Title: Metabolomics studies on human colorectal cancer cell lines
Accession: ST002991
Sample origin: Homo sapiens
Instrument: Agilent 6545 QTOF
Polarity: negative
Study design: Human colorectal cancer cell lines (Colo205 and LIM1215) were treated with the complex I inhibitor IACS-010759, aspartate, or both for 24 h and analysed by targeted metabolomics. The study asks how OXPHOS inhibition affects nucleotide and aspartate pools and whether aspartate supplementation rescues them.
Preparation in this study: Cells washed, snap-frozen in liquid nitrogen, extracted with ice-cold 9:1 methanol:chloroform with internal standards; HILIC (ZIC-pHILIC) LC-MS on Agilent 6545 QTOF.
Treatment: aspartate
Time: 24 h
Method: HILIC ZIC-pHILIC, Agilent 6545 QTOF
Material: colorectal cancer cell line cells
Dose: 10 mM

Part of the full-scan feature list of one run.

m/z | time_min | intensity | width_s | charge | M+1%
265.167 | 29.97 | 2.3e3 | 7 | - | -
247.453 | 29.98 | 5.9e3 | 7 | - | -
265.148 | 29.98 | 3.9e3 | 8 | - | -
95.993 | 29.98 | 2.1e3 | 12 | - | -
434.123 | 30.00 | 4.2e3 | 7 | - | -
257.929 | 30.00 | 2.2e3 | 5 | - | -
617.101 | 30.00 | 2.0e3 | 6 | - | -
379.908 | 30.01 | 2.2e3 | 9 | - | -
498.978 | 30.02 | 6.5e3 | 5 | - | -
257.924 | 30.03 | 2.4e3 | 20 | - | -
416.112 | 30.04 | 2.9e3 | 13 | - | -
254.022 | 30.04 | 2.4e3 | 6 | - | -
644.986 | 30.07 | 2.0e3 | 10 | - | -
397.084 | 30.09 | 3.4e3 | 14 | - | -
604.114 | 30.10 | 4.5e3 | 91 | - | -
247.450 | 30.11 | 5.8e3 | 5 | - | -
331.000 | 30.11 | 4.9e3 | 5 | - | -
328.946 | 30.11 | 2.2e3 | 30 | - | -
171.014 | 30.11 | 2.0e3 | 8 | - | -
545.968 | 30.12 | 2.1e3 | 12 | - | -
508.067 | 30.13 | 2.2e3 | 5 | - | -
373.104 | 30.15 | 2.6e3 | 89 | - | -
358.882 | 30.15 | 2.1e3 | 11 | - | -
433.092 | 30.16 | 2.0e3 | 32 | - | -
269.013 | 30.17 | 2.1e3 | 20 | - | -
560.901 | 30.18 | 4.5e3 | 12 | - | -
294.982 | 30.18 | 4.4e3 | 33 | - | -
484.907 | 30.18 | 2.0e3 | 3 | - | -
538.984 | 30.19 | 2.3e3 | 5 | - | -
788.181 | 30.21 | 3.2e3 | 91 | - | -
146.025 | 30.22 | 9.6e3 | 129 | - | -
95.993 | 30.22 | 2.3e3 | 12 | - | -
250.977 | 30.24 | 3.8e3 | 20 | - | -
789.990 | 30.25 | 2.0e3 | 9 | - | -
616.069 | 30.26 | 2.4e3 | 6 | - | -
247.457 | 30.27 | 5.3e3 | 5 | - | -
128.021 | 30.28 | 5.6e3 | 49 | - | -
100.946 | 30.28 | 3.4e3 | 27 | - | -
116.930 | 30.29 | 4.5e3 | 5 | - | -
99.926 | 30.29 | 2.9e3 | 25 | - | -
188.982 | 30.29 | 2.8e3 | 3 | - | -
240.998 | 30.29 | 2.6e3 | 42 | - | -
195.906 | 30.29 | 2.1e3 | 3 | - | -
131.006 | 30.30 | 9.5e3 | 3 | - | -
267.160 | 30.30 | 7.9e3 | 5 | - | -
223.188 | 30.30 | 7.6e3 | 5 | - | -
245.004 | 30.30 | 7.1e3 | 5 | - | -
430.973 | 30.30 | 6.4e3 | 11 | - | -
194.922 | 30.30 | 6.4e3 | 5 | - | -
238.997 | 30.30 | 5.5e3 | 4 | - | -
93.035 | 30.30 | 4.5e3 | 5 | - | -
267.180 | 30.30 | 4.5e3 | 4 | - | -
372.974 | 30.30 | 4.2e3 | 4 | - | -
322.978 | 30.30 | 3.4e3 | 5 | - | -
92.996 | 30.30 | 2.8e3 | 5 | - | -
93.047 | 30.30 | 2.6e3 | 3 | - | -
140.000 | 30.30 | 2.6e3 | 8 | - | -
422.970 | 30.30 | 2.0e3 | 3 | - | -
295.003 | 30.32 | 9.6e3 | 3 | - | -
170.997 | 30.32 | 7.3e3 | 4 | - | -
100.934 | 30.32 | 7.1e3 | 16 | - | -
195.004 | 30.32 | 6.7e3 | 5 | - | -
172.991 | 30.32 | 6.4e3 | 3 | - | -
688.950 | 30.32 | 6.3e3 | 5 | - | -
332.903 | 30.32 | 5.6e3 | 18 | - | -
560.899 | 30.32 | 5.0e3 | 5 | - | -
480.970 | 30.32 | 4.7e3 | 48 | - | -
257.924 | 30.32 | 4.4e3 | 9 | - | -
199.007 | 30.32 | 3.8e3 | 4 | - | -
228.990 | 30.32 | 3.5e3 | 3 | - | -
171.012 | 30.32 | 3.4e3 | 5 | - | -
430.995 | 30.32 | 3.2e3 | 9 | - | -
234.955 | 30.32 | 3.0e3 | 18 | - | -
162.956 | 30.32 | 2.9e3 | 14 | - | -
264.160 | 30.32 | 2.7e3 | 15 | - | -
364.915 | 30.32 | 2.6e3 | 20 | - | -
66.010 | 30.32 | 2.6e3 | 37 | - | -
440.981 | 30.32 | 2.4e3 | 3 | - | -
138.020 | 30.32 | 2.3e3 | 15 | - | -
474.964 | 30.32 | 2.3e3 | 3 | - | -
132.923 | 30.33 | 8.5e3 | 17 | - | -
388.990 | 30.33 | 7.9e3 | 5 | - | -
96.979 | 30.33 | 7.8e3 | 7 | - | -
154.947 | 30.33 | 6.2e3 | 7 | - | -
380.999 | 30.33 | 6.0e3 | 10 | - | -
233.020 | 30.33 | 5.7e3 | 14 | - | -
329.093 | 30.33 | 5.2e3 | 114 | - | -
364.892 | 30.33 | 4.9e3 | 22 | - | -
634.075 | 30.33 | 4.9e3 | 112 | - | -
135.970 | 30.33 | 4.9e3 | 31 | - | -
79.958 | 30.33 | 4.8e3 | 9 | - | -
132.938 | 30.33 | 4.6e3 | 17 | - | -
128.035 | 30.33 | 4.2e3 | 30 | - | -
622.824 | 30.33 | 3.9e3 | 7 | 1 | 49
608.106 | 30.33 | 3.8e3 | 26 | 1 | 44
96.960 | 30.33 | 3.6e3 | 8 | - | -
272.884 | 30.33 | 3.6e3 | 4 | - | -
154.962 | 30.33 | 3.4e3 | 7 | - | -
530.966 | 30.33 | 3.2e3 | 7 | - | -
233.039 | 30.33 | 3.0e3 | 77 | - | -
355.080 | 30.33 | 3.0e3 | 13 | - | -
398.065 | 30.33 | 2.9e3 | 10 | - | -
411.090 | 30.33 | 2.8e3 | 8 | - | -
486.134 | 30.33 | 2.8e3 | 5 | - | -
630.015 | 30.33 | 2.5e3 | 10 | - | -
376.031 | 30.33 | 2.3e3 | 31 | - | -
372.098 | 30.33 | 2.3e3 | 48 | - | -
210.901 | 30.33 | 2.2e3 | 4 | - | -
293.197 | 30.33 | 2.2e3 | 26 | - | -
516.571 | 30.33 | 2.1e3 | 6 | - | -
669.113 | 30.33 | 2.0e3 | 10 | - | -
380.906 | 30.34 | 9.2e3 | 11 | 1 | 33
135.945 | 30.34 | 8.8e3 | 8 | - | -
527.043 | 30.34 | 8.7e3 | 7 | 1 | 52
485.134 | 30.34 | 8.6e3 | 7 | 1 | 29
440.895 | 30.34 | 8.0e3 | 3 | 1 | 36
335.901 | 30.34 | 7.8e3 | 7 | - | -
439.876 | 30.34 | 7.0e3 | 9 | - | -
1047.906 | 30.34 | 6.7e3 | 25 | - | -
518.852 | 30.34 | 6.1e3 | 6 | 1 | 44
115.934 | 30.34 | 5.8e3 | 16 | - | -
338.901 | 30.34 | 5.2e3 | 5 | - | -
652.086 | 30.34 | 5.1e3 | 107 | 1 | 56
373.082 | 30.34 | 4.7e3 | 93 | - | -
291.160 | 30.34 | 4.4e3 | 7 | - | -
513.165 | 30.34 | 4.4e3 | 7 | - | -
604.013 | 30.34 | 4.3e3 | 9 | - | -
483.882 | 30.34 | 4.3e3 | 14 | - | -
500.840 | 30.34 | 4.2e3 | 6 | 1 | 38
335.922 | 30.34 | 4.1e3 | 5 | - | -
248.080 | 30.34 | 4.0e3 | 3 | - | -
391.093 | 30.34 | 4.0e3 | 53 | - | -
439.899 | 30.34 | 4.0e3 | 7 | - | -
414.878 | 30.34 | 3.9e3 | 5 | - | -
137.940 | 30.34 | 3.8e3 | 7 | - | -
292.891 | 30.34 | 3.8e3 | 5 | - | -
474.844 | 30.34 | 3.7e3 | 4 | - | -
853.167 | 30.34 | 3.7e3 | 16 | 1 | 50
310.906 | 30.34 | 3.5e3 | 4 | - | -
251.049 | 30.34 | 3.5e3 | 16 | - | -
379.932 | 30.34 | 3.3e3 | 27 | - | -
617.103 | 30.34 | 3.1e3 | 10 | - | -
471.117 | 30.34 | 3.0e3 | 6 | - | -
544.871 | 30.34 | 2.9e3 | 9 | - | -
326.051 | 30.34 | 2.8e3 | 77 | - | -
259.921 | 30.34 | 2.8e3 | 21 | - | -
342.047 | 30.34 | 2.6e3 | 32 | - | -
621.827 | 30.34 | 2.6e3 | 9 | - | -
292.911 | 30.34 | 2.6e3 | 4 | - | -
381.065 | 30.34 | 2.4e3 | 9 | - | -
499.841 | 30.34 | 2.3e3 | 4 | - | -
309.171 | 30.34 | 2.2e3 | 6 | - | -
61.989 | 30.34 | 2.2e3 | 3 | - | -
308.151 | 30.34 | 2.1e3 | 20 | - | -
301.932 | 30.34 | 2.1e3 | 28 | - | -
137.955 | 30.34 | 2.0e3 | 5 | - | -
726.798 | 30.34 | 2.0e3 | 4 | - | -
183.029 | 30.34 | 2.0e3 | 6 | - | -
339.221 | 30.35 | 7.9e3 | 11 | 1 | 31
499.150 | 30.35 | 7.8e3 | 7 | 1 | 33
484.880 | 30.35 | 7.4e3 | 15 | 1 | 43
251.031 | 30.35 | 7.4e3 | 9 | - | -
297.173 | 30.35 | 7.1e3 | 9 | - | -
379.908 | 30.35 | 5.9e3 | 11 | - | -
544.846 | 30.35 | 5.8e3 | 9 | 1 | 54
232.924 | 30.35 | 5.8e3 | 7 | - | -
397.084 | 30.35 | 5.7e3 | 7 | - | -
339.925 | 30.35 | 5.4e3 | 75 | - | -
146.040 | 30.35 | 5.0e3 | 127 | - | -
396.888 | 30.35 | 5.0e3 | 6 | - | -
326.031 | 30.35 | 5.0e3 | 89 | - | -
451.078 | 30.35 | 4.7e3 | 117 | 1 | 34
835.156 | 30.35 | 4.6e3 | 18 | 1 | 57
183.012 | 30.35 | 4.4e3 | 9 | - | -
726.106 | 30.35 | 4.2e3 | 13 | 1 | 45
561.863 | 30.35 | 4.2e3 | 7 | - | -
543.850 | 30.35 | 4.2e3 | 9 | - | -
77.970 | 30.35 | 4.0e3 | 9 | - | -
716.604 | 30.35 | 3.9e3 | 10 | 2 | 122
666.831 | 30.35 | 3.6e3 | 11 | 1 | 65
232.943 | 30.35 | 3.2e3 | 5 | - | -
517.854 | 30.35 | 3.1e3 | 5 | - | -
207.012 | 30.35 | 3.1e3 | 7 | - | -
362.895 | 30.35 | 3.0e3 | 12 | - | -
395.868 | 30.35 | 2.9e3 | 4 | - | -
294.134 | 30.35 | 2.7e3 | 68 | - | -
318.888 | 30.35 | 2.5e3 | 7 | - | -
606.857 | 30.35 | 2.5e3 | 14 | - | -
665.832 | 30.35 | 2.5e3 | 17 | - | -
98.956 | 30.35 | 2.3e3 | 15 | - | -
391.115 | 30.35 | 2.2e3 | 5 | - | -
136.937 | 30.35 | 2.2e3 | 5 | - | -
725.610 | 30.35 | 2.2e3 | 7 | - | -
472.119 | 30.35 | 2.1e3 | 7 | - | -
437.113 | 30.35 | 2.1e3 | 8 | - | -
332.924 | 30.35 | 2.1e3 | 10 | - | -
808.641 | 30.35 | 2.0e3 | 6 | - | -
852.178 | 30.35 | 2.0e3 | 7 | - | -
190.031 | 30.36 | 8.0e3 | 128 | - | -
416.089 | 30.36 | 8.0e3 | 62 | - | -
817.146 | 30.36 | 6.0e3 | 61 | 1 | 52
257.928 | 30.36 | 3.8e3 | 4 | - | -
587.856 | 30.36 | 2.8e3 | 24 | - | -
599.098 | 30.36 | 2.5e3 | 44 | 2 | 79
648.821 | 30.36 | 2.5e3 | 13 | - | -
335.037 | 30.36 | 2.4e3 | 5 | - | -
419.081 | 30.36 | 2.3e3 | 78 | - | -
178.911 | 30.36 | 2.2e3 | 3 | - | -
608.604 | 30.36 | 2.2e3 | 9 | 2 | 76
707.599 | 30.36 | 2.2e3 | 22 | - | -
647.823 | 30.36 | 2.1e3 | 10 | - | -
770.804 | 30.36 | 2.1e3 | 4 | - | -
197.958 | 30.36 | 2.0e3 | 14 | - | -
607.116 | 30.36 | 2.0e3 | 6 | - | -
1053.923 | 30.36 | 2.0e3 | 9 | - | -
209.019 | 30.36 | 1.9e3 | 5 | - | -
86.000 | 30.37 | 9.7e3 | 88 | - | -
95.981 | 30.37 | 8.0e3 | 11 | - | -
86.011 | 30.37 | 5.7e3 | 80 | - | -
268.010 | 30.37 | 5.5e3 | 127 | - | -
95.993 | 30.37 | 5.4e3 | 7 | - | -
670.098 | 30.37 | 4.9e3 | 11 | 1 | 59
344.062 | 30.37 | 4.0e3 | 38 | - | -
416.111 | 30.37 | 3.6e3 | 15 | - | -
1007.002 | 30.37 | 3.5e3 | 64 | - | -
648.026 | 30.37 | 3.5e3 | 35 | 1 | 48
268.029 | 30.37 | 3.4e3 | 60 | - | -
189.032 | 30.37 | 3.3e3 | 24 | - | -
329.114 | 30.37 | 3.0e3 | 100 | - | -
343.056 | 30.37 | 2.9e3 | 18 | - | -
78.969 | 30.37 | 2.7e3 | 7 | - | -
800.134 | 30.37 | 2.4e3 | 9 | - | -
508.062 | 30.37 | 2.2e3 | 48 | - | -
708.096 | 30.38 | 4.7e3 | 42 | 2 | 65
342.026 | 30.38 | 4.4e3 | 34 | - | -
250.978 | 30.38 | 3.6e3 | 14 | - | -
235.007 | 30.38 | 3.4e3 | 88 | - | -
347.125 | 30.38 | 3.0e3 | 32 | - | -
224.020 | 30.38 | 2.4e3 | 45 | - | -
563.860 | 30.38 | 2.3e3 | 8 | - | -
451.101 | 30.38 | 2.3e3 | 20 | - | -
260.919 | 30.38 | 2.3e3 | 11 | - | -
380.928 | 30.39 | 4.3e3 | 7 | - | -
617.164 | 30.39 | 3.0e3 | 19 | - | -
284.267 | 30.39 | 2.5e3 | 85 | - | -
517.072 | 30.39 | 2.2e3 | 7 | - | -
255.252 | 30.41 | 5.7e3 | 87 | - | -
293.177 | 30.41 | 3.4e3 | 15 | - | -
605.110 | 30.41 | 3.2e3 | 68 | 1 | 53
247.458 | 30.42 | 5.5e3 | 7 | - | -
981.013 | 30.42 | 3.9e3 | 46 | - | -
250.996 | 30.42 | 2.2e3 | 5 | - | -
283.283 | 30.43 | 5.4e3 | 90 | - | -
257.924 | 30.44 | 3.3e3 | 10 | - | -
241.965 | 30.44 | 2.1e3 | 28 | - | -
483.906 | 30.44 | 2.0e3 | 7 | - | -
692.828 | 30.46 | 2.2e3 | 19 | - | -
498.978 | 30.47 | 4.6e3 | 7 | - | -
644.987 | 30.51 | 2.4e3 | 7 | - | -
635.077 | 30.52 | 2.1e3 | 39 | - | -
418.099 | 30.54 | 5.0e3 | 17 | - | -
96.978 | 30.54 | 2.5e3 | 5 | - | -
331.001 | 30.54 | 2.2e3 | 4 | - | -
391.092 | 30.55 | 2.6e3 | 4 | - | -
198.973 | 30.55 | 2.3e3 | 5 | - | -
560.901 | 30.57 | 3.7e3 | 5 | - | -
416.112 | 30.59 | 3.2e3 | 6 | - | -
594.990 | 30.59 | 2.5e3 | 7 | - | -
708.597 | 30.59 | 2.0e3 | 7 | - | -
389.078 | 30.59 | 2.0e3 | 14 | - | -
599.104 | 30.59 | 2.0e3 | 11 | - | -
238.128 | 30.61 | 2.1e3 | 31 | - | -
744.953 | 30.63 | 4.2e3 | 122 | - | -
250.976 | 30.65 | 3.2e3 | 26 | - | -
406.903 | 30.68 | 2.3e3 | 24 | - | -
693.973 | 30.69 | 2.2e3 | 41 | - | -
694.958 | 30.70 | 4.0e3 | 133 | - | -
498.980 | 30.70 | 2.8e3 | 14 | - | -
135.985 | 30.70 | 2.1e3 | 21 | - | -
164.999 | 30.71 | 5.8e3 | 29 | - | -
346.936 | 30.71 | 2.8e3 | 36 | - | -
581.960 | 30.71 | 2.7e3 | 78 | - | -
302.950 | 30.71 | 2.1e3 | 7 | - | -
373.106 | 30.72 | 2.3e3 | 5 | - | -
265.148 | 30.73 | 2.2e3 | 30 | - | -
339.903 | 30.74 | 8.7e3 | 86 | - | -
544.993 | 30.75 | 3.1e3 | 4 | - | -
165.018 | 30.77 | 4.0e3 | 10 | - | -
233.039 | 30.78 | 2.0e3 | 30 | - | -
507.565 | 30.79 | 1.9e3 | 7 | - | -
66.010 | 30.80 | 2.1e3 | 17 | - | -
293.197 | 30.81 | 2.1e3 | 14 | - | -
164.003 | 30.82 | 3.0e3 | 35 | - | -
807.991 | 30.83 | 3.3e3 | 102 | - | -
844.948 | 30.84 | 3.3e3 | 47 | - | -
345.939 | 30.84 | 2.1e3 | 28 | - | -
789.993 | 30.84 | 2.0e3 | 30 | - | -
444.998 | 30.86 | 3.9e3 | 10 | - | -
494.996 | 30.86 | 3.2e3 | 6 | - | -
245.918 | 30.86 | 2.7e3 | 87 | - | -
603.960 | 30.87 | 6.1e3 | 120 | - | -
436.111 | 30.87 | 5.1e3 | 15 | - | -
381.000 | 30.88 | 2.5e3 | 9 | - | -
331.001 | 30.88 | 2.4e3 | 23 | - | -
239.160 | 30.88 | 2.2e3 | 41 | - | -
794.951 | 30.89 | 4.7e3 | 85 | - | -
293.177 | 30.89 | 3.9e3 | 20 | - | -
416.112 | 30.89 | 3.3e3 | 22 | - | -
507.566 | 30.89 | 2.1e3 | 4 | - | -
616.065 | 30.90 | 4.0e3 | 66 | - | -
342.026 | 30.90 | 3.7e3 | 28 | - | -
594.990 | 30.90 | 2.4e3 | 5 | - | -
141.924 | 30.90 | 2.0e3 | 33 | - | -
469.944 | 30.91 | 3.0e3 | 106 | - | -
800.137 | 30.91 | 2.0e3 | 32 | - | -
544.993 | 30.92 | 3.2e3 | 11 | - | -
138.020 | 30.92 | 2.6e3 | 30 | - | -
652.086 | 30.92 | 2.6e3 | 14 | - | -
220.937 | 30.92 | 2.0e3 | 20 | - | -
644.960 | 30.93 | 4.1e3 | 99 | - | -
938.004 | 30.93 | 3.4e3 | 134 | - | -
195.005 | 30.93 | 2.9e3 | 28 | - | -
163.988 | 30.95 | 5.7e3 | 34 | - | -
433.068 | 30.95 | 4.1e3 | 82 | - | -
391.095 | 30.95 | 2.7e3 | 28 | - | -
389.078 | 30.96 | 2.1e3 | 15 | - | -
326.052 | 30.96 | 2.0e3 | 6 | - | -
165.017 | 30.97 | 2.9e3 | 9 | - | -
166.070 | 30.98 | 2.4e3 | 24 | - | -
262.988 | 30.99 | 2.7e3 | 63 | - | -
373.085 | 31.00 | 4.5e3 | 18 | - | -
560.901 | 31.00 | 3.9e3 | 7 | - | -
357.932 | 31.00 | 2.1e3 | 32 | - | -
249.994 | 31.69 | 4.4e3 | 13 | - | -
417.095 | 31.92 | 2.4e3 | 7 | - | -
337.904 | 32.08 | 2.0e3 | 9 | - | -
252.034 | 32.10 | 3.8e3 | 18 | - | -
94.993 | 32.10 | 2.2e3 | 26 | - | -
799.133 | 32.10 | 2.1e3 | 13 | - | -
252.014 | 32.11 | 8.6e3 | 11 | - | -
417.094 | 32.11 | 8.6e3 | 8 | - | -
234.022 | 32.11 | 6.5e3 | 6 | - | -
435.106 | 32.11 | 6.4e3 | 8 | - | -
190.015 | 32.11 | 6.0e3 | 5 | 1 | 20
119.050 | 32.11 | 5.7e3 | 8 | - | -
94.981 | 32.11 | 3.8e3 | 28 | - | -
86.000 | 32.11 | 3.7e3 | 14 | - | -
146.025 | 32.11 | 3.3e3 | 7 | - | -
190.031 | 32.11 | 2.6e3 | 13 | - | -
434.098 | 32.11 | 2.4e3 | 11 | - | -
416.088 | 32.11 | 2.2e3 | 14 | - | -
817.142 | 32.11 | 2.1e3 | 11 | - | -
